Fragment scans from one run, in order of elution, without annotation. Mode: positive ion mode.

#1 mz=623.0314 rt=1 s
above 10% of base peak:
623.032 / 540.007 / 477.989 / 558.020 / 393.970 / 125.992 / 475.997 / 413.979 / 455.984 / 331.952

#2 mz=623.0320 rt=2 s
above 10% of base peak:
540.007 / 623.032 / 477.989 / 393.971 / 289.944 / 558.022 / 475.995 / 413.980 / 541.003 / 331.956

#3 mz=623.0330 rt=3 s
above 10% of base peak:
540.006 / 623.034 / 477.990 / 558.018 / 475.991 / 415.972 / 413.979 / 455.987 / 541.019 / 274.929

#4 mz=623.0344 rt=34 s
above 10% of base peak:
540.008 / 623.033 / 455.989 / 393.975 / 477.993 / 475.998 / 558.013 / 413.981 / 457.978 / 371.962

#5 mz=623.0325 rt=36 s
above 10% of base peak:
623.032 / 540.006 / 475.997 / 558.016 / 541.011 / 477.990 / 457.978 / 415.974 / 333.952 / 331.958

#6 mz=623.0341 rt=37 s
above 10% of base peak:
623.033 / 540.006 / 477.990 / 393.968 / 455.986 / 558.017 / 475.993 / 413.982 / 349.960 / 415.972

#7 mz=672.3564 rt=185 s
above 10% of base peak:
359.158 / 262.103 / 226.119 / 244.131 / 360.160
below 10%:
245.079 / 268.168 / 296.201 / 342.126 / 171.114

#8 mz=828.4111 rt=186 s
above 10% of base peak:
488.200 / 489.202 / 242.150 / 587.269 / 341.145 / 828.408
below 10%:
276.124 / 471.178 / 490.201 / 588.268

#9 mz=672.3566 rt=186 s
above 10% of base peak:
359.157 / 226.120 / 458.222 / 360.165 / 262.110 / 197.136 / 171.070 / 198.123 / 245.077 / 244.096

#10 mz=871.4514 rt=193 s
above 10% of base peak:
430.194 / 871.451 / 853.438 / 262.104 / 414.273 / 431.203 / 297.153 / 244.096 / 593.345 / 531.245

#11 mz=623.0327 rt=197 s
above 10% of base peak:
623.032 / 540.006 / 558.017 / 393.975 / 455.985 / 475.995 / 415.980 / 477.990 / 478.996 / 279.136

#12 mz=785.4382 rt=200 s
above 10% of base peak:
359.155 / 328.221 / 360.158 / 458.243 / 785.443 / 409.284 / 310.214 / 226.122 / 262.102 / 359.190

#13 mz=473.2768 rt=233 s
above 10% of base peak:
229.155 / 120.083 / 230.157 / 217.135 / 183.152 / 376.227 / 103.056 / 280.981 / 181.009
below 10%:
157.093

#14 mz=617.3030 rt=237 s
above 10% of base peak:
157.134 / 230.115 / 296.126 / 136.077 / 182.083 / 540.018 / 425.167 / 185.127 / 279.098 / 408.144

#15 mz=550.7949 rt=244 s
above 10% of base peak:
230.114 / 235.146 / 263.139 / 365.217 / 217.136 / 245.129 / 133.065 / 337.222 / 110.073 / 268.168

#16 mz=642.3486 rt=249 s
above 10% of base peak:
300.159 / 184.083 / 200.104 / 343.201 / 301.157 / 154.155 / 524.792 / 613.298 / 273.061 / 391.186

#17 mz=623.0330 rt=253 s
above 10% of base peak:
623.033 / 540.009 / 558.015 / 475.995 / 477.991 / 413.978 / 415.976 / 541.016 / 393.974 / 455.994

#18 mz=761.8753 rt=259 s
above 10% of base peak:
203.104 / 204.105 / 213.159
below 10%:
526.505 / 302.213 / 402.191 / 140.064 / 684.122 / 720.403 / 115.040

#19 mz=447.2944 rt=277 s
above 10% of base peak:
447.294 / 182.080 / 151.124 / 263.102 / 288.910 / 155.153 / 135.130 / 209.096 / 290.155 / 226.934

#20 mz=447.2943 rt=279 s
above 10% of base peak:
447.295 / 188.974 / 202.069 / 246.998 / 198.796 / 151.017 / 123.118 / 82.947 / 119.087 / 136.061

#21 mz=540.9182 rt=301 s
above 10% of base peak:
381.031 / 352.950 / 354.948 / 540.912 / 380.038 / 353.959 / 210.070 / 355.951 / 379.032 / 153.001

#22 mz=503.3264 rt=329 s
above 10% of base peak:
260.166 / 244.171 / 261.169 / 245.178 / 159.070 / 387.142 / 246.181 / 415.268 / 169.021 / 322.856

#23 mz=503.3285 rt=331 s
above 10% of base peak:
244.172 / 260.165 / 245.179 / 162.062 / 261.166
below 10%:
262.178 / 131.019 / 178.116 / 410.079 / 165.126

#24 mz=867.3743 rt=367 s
above 10% of base peak:
453.170 / 454.172 / 437.193 / 455.171
below 10%:
438.192 / 453.055 / 374.182 / 454.120 / 359.882 / 100.077

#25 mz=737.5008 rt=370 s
above 10% of base peak:
737.505 / 437.193 / 438.201 / 439.199 / 117.093 / 324.146
below 10%:
644.013 / 184.071 / 259.032 / 324.172

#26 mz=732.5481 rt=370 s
above 10% of base peak:
184.076 / 437.198 / 175.138 / 117.093 / 233.174 / 644.017 / 349.261 / 164.940 / 148.889 / 246.999

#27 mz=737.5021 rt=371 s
above 10% of base peak:
437.196 / 737.502 / 438.195 / 439.205
below 10%:
644.010 / 117.091 / 184.089 / 155.033 / 324.148 / 294.860

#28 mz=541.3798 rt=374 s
above 10% of base peak:
272.202 / 270.186 / 273.206
below 10%:
271.191 / 272.255 / 155.104 / 175.147 / 270.769 / 177.928 / 392.110

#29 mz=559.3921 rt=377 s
above 10% of base peak:
288.198 / 272.203 / 273.202 / 270.184 / 271.193 / 137.025 / 289.200 / 228.081 / 394.120 / 350.289

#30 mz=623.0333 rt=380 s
above 10% of base peak:
623.032 / 540.005 / 477.991 / 558.019 / 413.985 / 455.988 / 475.997 / 541.012 / 393.973 / 331.956

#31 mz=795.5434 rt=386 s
above 10% of base peak:
795.545 / 291.222 / 203.050 / 597.840 / 117.102
below 10%:
563.310 / 247.127 / 257.323 / 499.111 / 716.992

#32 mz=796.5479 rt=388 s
above 10% of base peak:
796.549 / 323.165 / 515.209 / 117.091 / 322.274 / 445.005 / 407.278 / 653.551 / 432.332 / 631.058

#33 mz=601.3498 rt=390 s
above 10% of base peak:
323.161 / 324.163 / 322.270
below 10%:
282.281 / 283.283 / 323.270 / 123.123 / 104.106 / 302.223 / 325.173

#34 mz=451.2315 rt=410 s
above 10% of base peak:
451.228 / 145.048 / 151.110 / 338.950
below 10%:
132.042 / 261.145 / 98.981 / 283.038 / 296.155 / 184.997

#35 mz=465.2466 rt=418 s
above 10% of base peak:
465.248 / 211.152 / 195.072 / 255.255 / 167.012 / 355.083 / 188.842 / 275.263 / 135.130 / 105.072

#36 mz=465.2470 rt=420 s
above 10% of base peak:
465.246 / 317.179 / 328.293 / 339.286 / 123.120 / 242.954 / 327.288 / 335.189 / 124.084 / 147.085

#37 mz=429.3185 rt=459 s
above 10% of base peak:
429.322 / 148.114
below 10%:
181.164 / 83.051 / 109.065 / 169.089 / 288.194 / 427.297 / 327.081 / 339.229

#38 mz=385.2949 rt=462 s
above 10% of base peak:
385.295 / 107.017 / 301.136 / 347.257 / 181.065 / 256.129 / 97.107 / 324.334 / 325.322 / 136.070

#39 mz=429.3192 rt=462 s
above 10% of base peak:
429.319 / 82.900
below 10%:
278.126 / 105.070 / 148.121 / 133.070 / 95.090 / 216.980 / 79.056 / 228.199

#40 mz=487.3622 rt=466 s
above 10% of base peak:
487.361 / 485.353
below 10%:
203.065 / 197.076 / 143.892 / 230.088 / 468.381 / 120.083 / 291.082 / 152.067

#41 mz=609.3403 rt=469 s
above 10% of base peak:
609.339 / 467.377 / 124.089 / 129.058 / 305.227 / 468.364 / 393.304
below 10%:
51.992 / 292.894 / 513.217

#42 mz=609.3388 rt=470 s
above 10% of base peak:
609.342 / 467.379 / 468.385
below 10%:
109.101 / 196.867 / 211.091 / 209.155 / 164.088 / 345.230 / 290.208

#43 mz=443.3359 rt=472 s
above 10% of base peak:
443.334 / 283.265 / 341.324 / 440.417 / 317.103 / 340.329 / 102.090 / 300.283 / 284.274 / 348.294

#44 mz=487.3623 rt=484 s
above 10% of base peak:
487.361 / 484.731 / 372.174 / 184.079 / 165.093 / 135.820 / 242.295 / 195.100 / 269.036
below 10%:
310.252

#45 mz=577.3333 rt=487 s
above 10% of base peak:
379.172 / 407.200 / 404.208 / 380.182 / 117.094 / 87.047 / 389.255 / 105.008 / 379.222 / 306.256

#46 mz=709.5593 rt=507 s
above 10% of base peak:
353.269 / 379.283 / 354.273 / 380.291 / 184.076 / 381.289 / 378.340
below 10%:
355.275 / 258.208 / 396.254

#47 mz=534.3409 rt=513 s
above 10% of base peak:
534.342 / 423.219 / 422.220 / 478.278 / 87.093 / 200.118 / 461.894 / 196.120 / 422.315 / 90.978

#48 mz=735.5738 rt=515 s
above 10% of base peak:
379.283 / 184.075 / 380.287
below 10%:
381.295 / 679.415

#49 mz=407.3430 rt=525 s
above 10% of base peak:
407.344 / 264.270 / 184.074 / 125.001 / 265.269 / 95.047
below 10%:
133.100 / 113.131 / 184.888 / 190.091

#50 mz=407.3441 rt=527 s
above 10% of base peak:
407.344 / 184.076 / 264.270 / 125.007
below 10%:
219.070 / 169.029 / 195.094 / 185.071 / 102.982 / 157.083

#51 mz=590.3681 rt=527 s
above 10% of base peak:
590.365 / 234.150 / 530.344 / 531.353 / 470.324 / 280.156 / 216.140 / 262.149 / 174.135 / 528.325

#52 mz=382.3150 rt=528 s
above 10% of base peak:
382.313 / 172.079 / 184.075 / 186.091 / 159.072 / 228.138
below 10%:
97.103 / 109.097 / 236.143 / 264.270

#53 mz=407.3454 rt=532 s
above 10% of base peak:
407.343 / 184.077 / 264.271 / 250.184 / 265.271 / 164.109 / 266.180
below 10%:
122.060 / 151.090 / 316.689

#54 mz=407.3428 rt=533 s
above 10% of base peak:
407.344 / 184.074 / 264.269 / 120.083 / 182.091 / 195.096 / 183.094 / 125.001 / 389.175 / 136.077

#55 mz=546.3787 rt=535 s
above 10% of base peak:
546.377 / 434.252 / 276.166 / 225.075 / 336.180 / 435.257 / 282.282 / 351.183
below 10%:
329.184 / 258.157

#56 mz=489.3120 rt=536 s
above 10% of base peak:
489.312 / 153.051 / 117.074 / 161.135 / 86.098 / 363.178 / 140.841 / 161.087 / 304.151 / 195.008

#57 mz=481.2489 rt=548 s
above 10% of base peak:
481.247 / 425.189 / 50.987 / 309.125 / 309.290 / 138.125 / 184.070
below 10%:
157.101 / 177.893 / 479.393

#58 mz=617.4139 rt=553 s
above 10% of base peak:
557.394 / 413.983 / 540.006 / 264.269 / 239.100 / 254.922 / 175.076 / 197.096 / 555.436 / 602.599

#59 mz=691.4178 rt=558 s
above 10% of base peak:
691.421 / 689.508 / 577.520 / 448.215 / 281.129 / 689.471 / 285.138 / 279.128 / 336.192 / 131.034

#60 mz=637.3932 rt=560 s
above 10% of base peak:
211.098 / 637.394 / 635.369 / 576.391 / 264.267 / 251.094 / 212.106 / 271.120 / 577.413 / 577.373

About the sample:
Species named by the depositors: Homo sapiens
Acquired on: maXis
Preparation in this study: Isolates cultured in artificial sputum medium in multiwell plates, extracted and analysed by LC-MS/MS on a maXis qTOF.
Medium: artificial sputum medium
Material: culture
Project: CF Strains ASM Media
Tags: Cystic Fibrosis, isolates, pathogen
